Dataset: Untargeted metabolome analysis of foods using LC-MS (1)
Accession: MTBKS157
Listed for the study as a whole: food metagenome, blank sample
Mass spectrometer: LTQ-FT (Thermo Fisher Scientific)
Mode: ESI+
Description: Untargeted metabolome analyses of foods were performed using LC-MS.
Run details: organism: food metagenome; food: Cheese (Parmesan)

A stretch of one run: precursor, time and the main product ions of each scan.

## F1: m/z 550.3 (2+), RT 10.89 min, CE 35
BEGIN PEAKS
383.4 / 208
385.2 / 262
396.1 / 442
404.2 / 506
476.8 / 999
477.5 / 435
490.0 / 271
507.9 / 225
515.7 / 647
532.1 / 431
533.4 / 331
578.3 / 313
907.2 / 204
908.7 / 533
END PEAKS

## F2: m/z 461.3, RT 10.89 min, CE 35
BEGIN PEAKS
315.3 / 999
443.2 / 37
END PEAKS

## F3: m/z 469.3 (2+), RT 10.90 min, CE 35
BEGIN PEAKS
296.4 / 366
350.9 / 485
355.2 / 389
395.8 / 438
401.2 / 999
405.7 / 375
408.3 / 309
432.9 / 965
445.8 / 640
461.3 / 271
517.4 / 230
746.5 / 570
789.7 / 480
790.5 / 424
END PEAKS

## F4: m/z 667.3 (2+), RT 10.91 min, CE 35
BEGIN PEAKS
499.4 / 999
500.4 / 64
521.4 / 211
END PEAKS

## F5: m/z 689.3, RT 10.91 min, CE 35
BEGIN PEAKS
521.3 / 999
END PEAKS

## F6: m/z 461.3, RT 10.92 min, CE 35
BEGIN PEAKS
265.3 / 58
292.0 / 135
293.2 / 131
315.3 / 999
334.5 / 126
361.1 / 56
378.5 / 63
414.9 / 42
415.7 / 135
434.0 / 464
438.8 / 89
442.5 / 81
443.1 / 83
451.8 / 145
END PEAKS

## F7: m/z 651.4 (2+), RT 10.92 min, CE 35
BEGIN PEAKS
337.3 / 200
469.3 / 113
483.3 / 999
484.5 / 62
487.4 / 50
505.4 / 102
577.9 / 31
583.3 / 35
END PEAKS

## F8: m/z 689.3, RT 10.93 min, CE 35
BEGIN PEAKS
521.3 / 999
END PEAKS

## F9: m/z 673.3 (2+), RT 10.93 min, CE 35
BEGIN PEAKS
505.3 / 999
END PEAKS

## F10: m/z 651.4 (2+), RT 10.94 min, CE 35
BEGIN PEAKS
337.3 / 276
465.3 / 41
469.3 / 65
483.4 / 999
484.5 / 63
487.3 / 33
583.4 / 83
END PEAKS

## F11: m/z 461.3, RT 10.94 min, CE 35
BEGIN PEAKS
268.8 / 54
290.9 / 58
293.3 / 61
314.8 / 395
315.4 / 999
316.1 / 51
333.2 / 358
360.2 / 160
369.3 / 118
371.3 / 152
379.0 / 130
405.1 / 75
415.0 / 162
443.7 / 235
END PEAKS

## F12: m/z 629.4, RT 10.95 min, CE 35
BEGIN PEAKS
399.4 / 205
415.2 / 328
460.3 / 141
461.3 / 405
465.2 / 158
483.3 / 999
499.5 / 333
515.5 / 593
529.3 / 139
537.0 / 141
555.6 / 337
583.4 / 179
589.3 / 247
605.9 / 147
END PEAKS

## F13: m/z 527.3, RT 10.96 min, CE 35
BEGIN PEAKS
191.1 / 159
359.2 / 999
END PEAKS

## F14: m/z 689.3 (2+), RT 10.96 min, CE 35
BEGIN PEAKS
521.3 / 999
END PEAKS

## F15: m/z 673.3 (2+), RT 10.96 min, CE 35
BEGIN PEAKS
505.3 / 999
END PEAKS

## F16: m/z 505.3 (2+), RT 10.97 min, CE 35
BEGIN PEAKS
191.1 / 105
337.3 / 999
431.7 / 35
END PEAKS

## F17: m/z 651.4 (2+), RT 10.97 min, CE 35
BEGIN PEAKS
337.3 / 233
465.3 / 33
469.4 / 100
483.4 / 999
484.5 / 89
487.4 / 37
505.3 / 87
583.4 / 83
END PEAKS

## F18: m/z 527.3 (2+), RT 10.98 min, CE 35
BEGIN PEAKS
191.1 / 165
359.2 / 999
END PEAKS

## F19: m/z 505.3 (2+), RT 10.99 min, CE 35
BEGIN PEAKS
191.0 / 88
337.2 / 999
END PEAKS

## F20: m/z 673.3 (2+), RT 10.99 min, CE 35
BEGIN PEAKS
505.3 / 999
END PEAKS

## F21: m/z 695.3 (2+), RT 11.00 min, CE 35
BEGIN PEAKS
527.3 / 999
863.4 / 168
END PEAKS

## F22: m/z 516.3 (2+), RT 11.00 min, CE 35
BEGIN PEAKS
347.3 / 218
348.2 / 475
351.2 / 248
359.3 / 978
369.2 / 349
370.3 / 275
387.2 / 196
443.0 / 999
443.8 / 250
497.4 / 371
498.3 / 173
527.3 / 762
673.5 / 933
695.4 / 180
END PEAKS

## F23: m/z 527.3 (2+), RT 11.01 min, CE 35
BEGIN PEAKS
191.0 / 171
359.2 / 999
END PEAKS

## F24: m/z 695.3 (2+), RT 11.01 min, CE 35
BEGIN PEAKS
527.3 / 999
627.3 / 31
END PEAKS

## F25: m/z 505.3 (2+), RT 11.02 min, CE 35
BEGIN PEAKS
191.1 / 97
337.2 / 999
END PEAKS

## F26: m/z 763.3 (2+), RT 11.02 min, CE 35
BEGIN PEAKS
359.2 / 62
527.3 / 999
595.1 / 65
695.3 / 376
END PEAKS

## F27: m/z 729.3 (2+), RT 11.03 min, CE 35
BEGIN PEAKS
527.3 / 402
536.2 / 105
560.4 / 49
561.3 / 164
590.2 / 64
658.3 / 51
660.6 / 83
705.9 / 196
763.2 / 76
921.3 / 300
929.4 / 72
930.2 / 142
931.4 / 999
1031.3 / 161
END PEAKS

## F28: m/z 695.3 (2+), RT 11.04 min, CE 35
BEGIN PEAKS
527.3 / 999
627.3 / 37
863.4 / 87
END PEAKS

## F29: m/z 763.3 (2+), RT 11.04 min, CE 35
BEGIN PEAKS
359.3 / 53
527.4 / 999
595.1 / 34
695.2 / 611
END PEAKS

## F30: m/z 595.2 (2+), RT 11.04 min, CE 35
BEGIN PEAKS
427.2 / 64
527.3 / 999
763.3 / 49
END PEAKS

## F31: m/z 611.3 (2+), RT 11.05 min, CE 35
BEGIN PEAKS
527.4 / 511
695.3 / 999
863.4 / 96
END PEAKS

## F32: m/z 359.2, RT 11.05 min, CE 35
BEGIN PEAKS
191.0 / 999
END PEAKS

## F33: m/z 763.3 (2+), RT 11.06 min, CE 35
BEGIN PEAKS
359.2 / 57
527.4 / 999
595.3 / 44
695.2 / 655
END PEAKS

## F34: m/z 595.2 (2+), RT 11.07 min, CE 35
BEGIN PEAKS
427.2 / 83
527.3 / 999
663.0 / 37
END PEAKS

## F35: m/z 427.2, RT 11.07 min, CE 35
BEGIN PEAKS
359.3 / 999
END PEAKS

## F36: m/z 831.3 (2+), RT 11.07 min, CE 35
BEGIN PEAKS
527.3 / 316
595.1 / 99
663.1 / 52
695.3 / 464
763.2 / 999
END PEAKS

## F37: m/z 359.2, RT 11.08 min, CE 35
BEGIN PEAKS
191.0 / 999
END PEAKS

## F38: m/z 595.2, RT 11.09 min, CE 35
BEGIN PEAKS
427.2 / 67
527.3 / 999
536.2 / 34
END PEAKS

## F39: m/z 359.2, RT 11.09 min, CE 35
BEGIN PEAKS
191.0 / 999
END PEAKS

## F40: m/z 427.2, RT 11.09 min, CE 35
BEGIN PEAKS
359.2 / 999
END PEAKS

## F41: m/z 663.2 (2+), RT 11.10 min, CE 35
BEGIN PEAKS
427.2 / 136
525.1 / 35
527.4 / 999
595.1 / 272
END PEAKS

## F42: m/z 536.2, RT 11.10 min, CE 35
BEGIN PEAKS
200.0 / 63
368.2 / 693
390.1 / 999
END PEAKS

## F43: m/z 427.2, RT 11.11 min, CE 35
BEGIN PEAKS
191.1 / 31
359.2 / 999
END PEAKS

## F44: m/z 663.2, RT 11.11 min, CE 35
BEGIN PEAKS
359.2 / 40
427.2 / 144
527.3 / 999
595.1 / 271
617.3 / 45
END PEAKS

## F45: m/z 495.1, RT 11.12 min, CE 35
BEGIN PEAKS
359.3 / 106
427.2 / 999
END PEAKS

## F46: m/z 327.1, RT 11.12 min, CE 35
BEGIN PEAKS
191.0 / 999
259.0 / 511
END PEAKS

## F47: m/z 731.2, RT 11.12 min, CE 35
BEGIN PEAKS
427.1 / 109
527.3 / 496
563.1 / 32
593.1 / 61
595.1 / 752
662.5 / 188
663.2 / 999
673.3 / 64
684.2 / 305
685.2 / 165
707.6 / 86
END PEAKS

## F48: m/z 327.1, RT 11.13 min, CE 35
BEGIN PEAKS
191.0 / 999
259.0 / 532
END PEAKS

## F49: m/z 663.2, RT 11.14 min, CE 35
BEGIN PEAKS
359.3 / 32
427.3 / 162
525.0 / 48
527.3 / 999
537.3 / 47
545.2 / 49
595.2 / 280
617.3 / 76
END PEAKS

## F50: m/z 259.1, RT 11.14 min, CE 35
BEGIN PEAKS
191.1 / 999
END PEAKS

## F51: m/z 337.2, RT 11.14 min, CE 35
BEGIN PEAKS
191.0 / 999
END PEAKS

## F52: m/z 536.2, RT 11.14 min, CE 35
BEGIN PEAKS
200.0 / 76
368.1 / 635
390.2 / 999
END PEAKS

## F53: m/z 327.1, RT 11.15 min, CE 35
BEGIN PEAKS
191.1 / 999
259.0 / 502
END PEAKS

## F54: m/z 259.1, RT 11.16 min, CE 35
BEGIN PEAKS
191.0 / 999
END PEAKS

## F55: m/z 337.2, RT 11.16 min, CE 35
BEGIN PEAKS
191.1 / 999
201.0 / 288
209.2 / 149
269.0 / 292
279.0 / 45
290.7 / 168
301.2 / 38
302.3 / 35
319.3 / 518
END PEAKS

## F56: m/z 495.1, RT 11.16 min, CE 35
BEGIN PEAKS
130.7 / 39
320.1 / 63
349.2 / 44
359.4 / 49
377.2 / 136
426.6 / 56
427.2 / 999
437.1 / 88
448.6 / 31
END PEAKS

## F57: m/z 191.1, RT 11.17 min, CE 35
BEGIN PEAKS
62.8 / 783
132.9 / 423
172.9 / 999
191.3 / 278
END PEAKS

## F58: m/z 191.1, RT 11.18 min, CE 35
BEGIN PEAKS
62.8 / 75
173.0 / 999
END PEAKS

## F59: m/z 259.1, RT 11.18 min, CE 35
BEGIN PEAKS
191.1 / 999
END PEAKS

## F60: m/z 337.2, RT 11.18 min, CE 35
BEGIN PEAKS
191.1 / 999
200.0 / 34
201.0 / 46
219.0 / 72
268.9 / 37
291.0 / 49
319.2 / 36
END PEAKS

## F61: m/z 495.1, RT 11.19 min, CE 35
BEGIN PEAKS
359.1 / 74
367.0 / 34
377.0 / 146
427.2 / 999
437.1 / 56
END PEAKS

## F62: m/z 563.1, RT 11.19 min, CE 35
BEGIN PEAKS
326.9 / 42
427.3 / 999
436.1 / 49
437.2 / 53
445.0 / 42
494.9 / 223
505.6 / 37
516.9 / 31
END PEAKS

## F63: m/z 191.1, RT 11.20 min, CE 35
BEGIN PEAKS
173.1 / 999
END PEAKS

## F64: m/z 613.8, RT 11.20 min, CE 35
BEGIN PEAKS
377.3 / 81
419.2 / 65
427.3 / 141
428.3 / 69
477.2 / 308
485.2 / 259
487.1 / 269
488.2 / 124
495.0 / 178
543.2 / 56
545.0 / 999
546.1 / 235
567.1 / 527
568.1 / 283
END PEAKS

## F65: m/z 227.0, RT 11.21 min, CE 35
BEGIN PEAKS
90.9 / 39
158.8 / 999
END PEAKS

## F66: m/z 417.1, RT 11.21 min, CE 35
BEGIN PEAKS
191.1 / 500
359.3 / 999
END PEAKS

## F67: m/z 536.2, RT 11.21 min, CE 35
BEGIN PEAKS
200.0 / 66
368.3 / 638
390.2 / 999
END PEAKS

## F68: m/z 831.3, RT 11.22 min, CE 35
BEGIN PEAKS
527.4 / 439
549.3 / 48
595.3 / 68
597.1 / 44
663.3 / 90
695.2 / 665
705.1 / 64
712.9 / 109
715.0 / 94
755.2 / 50
762.6 / 191
763.4 / 999
783.9 / 66
796.8 / 40
END PEAKS

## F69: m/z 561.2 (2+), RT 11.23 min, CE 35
BEGIN PEAKS
317.0 / 103
327.0 / 110
359.3 / 97
427.2 / 287
435.0 / 291
492.9 / 999
493.8 / 79
527.3 / 920
585.4 / 93
594.6 / 256
595.3 / 960
695.3 / 634
763.3 / 164
794.6 / 83
END PEAKS

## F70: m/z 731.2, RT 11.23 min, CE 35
BEGIN PEAKS
427.1 / 69
494.9 / 43
527.3 / 376
562.4 / 54
595.1 / 875
602.8 / 59
604.9 / 202
612.8 / 42
615.1 / 41
662.7 / 466
663.3 / 999
684.9 / 190
695.3 / 34
707.9 / 64
END PEAKS

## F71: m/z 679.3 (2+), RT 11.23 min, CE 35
BEGIN PEAKS
427.3 / 101
437.2 / 42
445.1 / 51
510.3 / 61
542.9 / 197
550.8 / 167
552.8 / 508
560.9 / 112
562.9 / 96
610.8 / 999
620.8 / 85
632.9 / 115
930.5 / 58
1030.6 / 37
END PEAKS

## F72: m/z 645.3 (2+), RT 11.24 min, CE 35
BEGIN PEAKS
419.2 / 68
427.2 / 186
508.8 / 148
516.8 / 138
518.7 / 167
527.2 / 806
576.7 / 428
587.0 / 69
753.4 / 65
762.2 / 76
763.3 / 999
863.4 / 270
930.3 / 76
931.4 / 171
END PEAKS

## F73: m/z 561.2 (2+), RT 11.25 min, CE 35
BEGIN PEAKS
317.1 / 86
327.0 / 85
359.2 / 73
425.0 / 72
427.2 / 256
435.0 / 168
442.9 / 63
445.1 / 122
492.8 / 999
527.3 / 504
594.5 / 130
595.3 / 573
695.3 / 446
763.3 / 159
END PEAKS

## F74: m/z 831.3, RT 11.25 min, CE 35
BEGIN PEAKS
527.3 / 230
595.1 / 109
599.2 / 91
600.3 / 85
602.7 / 84
685.4 / 106
695.1 / 521
703.1 / 75
704.8 / 154
713.0 / 377
714.8 / 320
715.7 / 155
763.3 / 999
795.8 / 104
END PEAKS

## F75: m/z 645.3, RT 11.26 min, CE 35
BEGIN PEAKS
392.9 / 34
410.7 / 44
507.1 / 31
508.7 / 374
516.8 / 99
518.6 / 567
527.1 / 382
528.9 / 142
576.6 / 999
577.5 / 43
598.9 / 49
END PEAKS

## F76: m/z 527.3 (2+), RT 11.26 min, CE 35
BEGIN PEAKS
191.1 / 157
359.2 / 999
360.2 / 208
END PEAKS

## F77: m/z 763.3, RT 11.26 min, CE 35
BEGIN PEAKS
527.3 / 999
528.3 / 981
596.3 / 295
627.8 / 98
636.9 / 82
637.9 / 209
638.5 / 64
645.9 / 64
695.4 / 516
696.4 / 822
705.9 / 70
717.8 / 190
740.6 / 111
763.6 / 85
END PEAKS

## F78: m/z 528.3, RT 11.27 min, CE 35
BEGIN PEAKS
191.0 / 159
359.2 / 999
360.2 / 263
END PEAKS

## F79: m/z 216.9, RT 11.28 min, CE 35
BEGIN PEAKS
80.8 / 999
90.9 / 148
148.8 / 297
158.9 / 110
END PEAKS

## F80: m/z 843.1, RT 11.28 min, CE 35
BEGIN PEAKS
601.0 / 109
608.9 / 235
674.6 / 165
706.7 / 165
714.7 / 100
716.7 / 538
724.8 / 268
726.7 / 453
774.6 / 999
775.3 / 77
780.2 / 82
782.6 / 65
796.7 / 177
819.6 / 210
END PEAKS

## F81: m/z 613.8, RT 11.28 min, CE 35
BEGIN PEAKS
377.2 / 178
484.9 / 131
487.0 / 196
488.0 / 151
494.0 / 198
495.1 / 680
496.0 / 306
497.0 / 251
497.9 / 225
545.2 / 540
546.1 / 277
555.0 / 140
567.1 / 999
568.1 / 249
END PEAKS

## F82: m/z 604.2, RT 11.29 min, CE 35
BEGIN PEAKS
368.1 / 130
426.2 / 64
436.2 / 44
484.2 / 89
486.0 / 465
486.9 / 45
488.1 / 176
488.9 / 101
536.3 / 999
544.0 / 40
545.1 / 65
546.1 / 79
558.3 / 817
END PEAKS

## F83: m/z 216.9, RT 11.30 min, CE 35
BEGIN PEAKS
80.9 / 999
90.8 / 186
148.8 / 256
158.9 / 146
END PEAKS

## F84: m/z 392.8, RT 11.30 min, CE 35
BEGIN PEAKS
197.0 / 45
199.1 / 39
206.9 / 35
217.0 / 216
218.8 / 115
256.8 / 370
264.9 / 370
266.7 / 999
274.8 / 110
276.3 / 63
277.0 / 80
324.8 / 847
334.9 / 56
END PEAKS

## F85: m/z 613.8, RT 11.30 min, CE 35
BEGIN PEAKS
377.2 / 219
378.2 / 131
486.9 / 294
487.9 / 173
493.9 / 270
495.1 / 999
495.9 / 673
497.0 / 439
497.9 / 513
545.1 / 791
546.2 / 145
554.5 / 135
567.2 / 929
568.1 / 154
END PEAKS

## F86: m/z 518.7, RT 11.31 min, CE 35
BEGIN PEAKS
382.8 / 113
390.8 / 235
392.8 / 999
400.4 / 128
401.0 / 144
402.8 / 440
450.1 / 100
450.9 / 487
471.9 / 58
END PEAKS

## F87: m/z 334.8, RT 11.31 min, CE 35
BEGIN PEAKS
206.8 / 51
208.8 / 149
216.9 / 999
219.0 / 534
266.9 / 33
END PEAKS

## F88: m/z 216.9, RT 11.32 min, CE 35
BEGIN PEAKS
80.8 / 999
90.8 / 184
148.9 / 268
158.9 / 149
END PEAKS

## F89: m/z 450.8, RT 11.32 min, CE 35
BEGIN PEAKS
208.7 / 31
216.8 / 482
218.9 / 90
324.0 / 103
324.8 / 95
332.7 / 56
333.8 / 71
334.8 / 96
382.8 / 999
392.8 / 67
403.9 / 83
END PEAKS

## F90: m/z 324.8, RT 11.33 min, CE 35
BEGIN PEAKS
150.0 / 114
198.8 / 126
206.8 / 780
208.0 / 256
208.9 / 999
256.8 / 826
265.9 / 122
268.2 / 45
END PEAKS

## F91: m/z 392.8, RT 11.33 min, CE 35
BEGIN PEAKS
207.1 / 81
216.1 / 90
217.0 / 312
219.1 / 787
256.7 / 144
264.8 / 449
266.8 / 509
274.5 / 156
275.9 / 83
277.1 / 999
324.8 / 543
332.1 / 59
334.1 / 197
335.0 / 559
END PEAKS
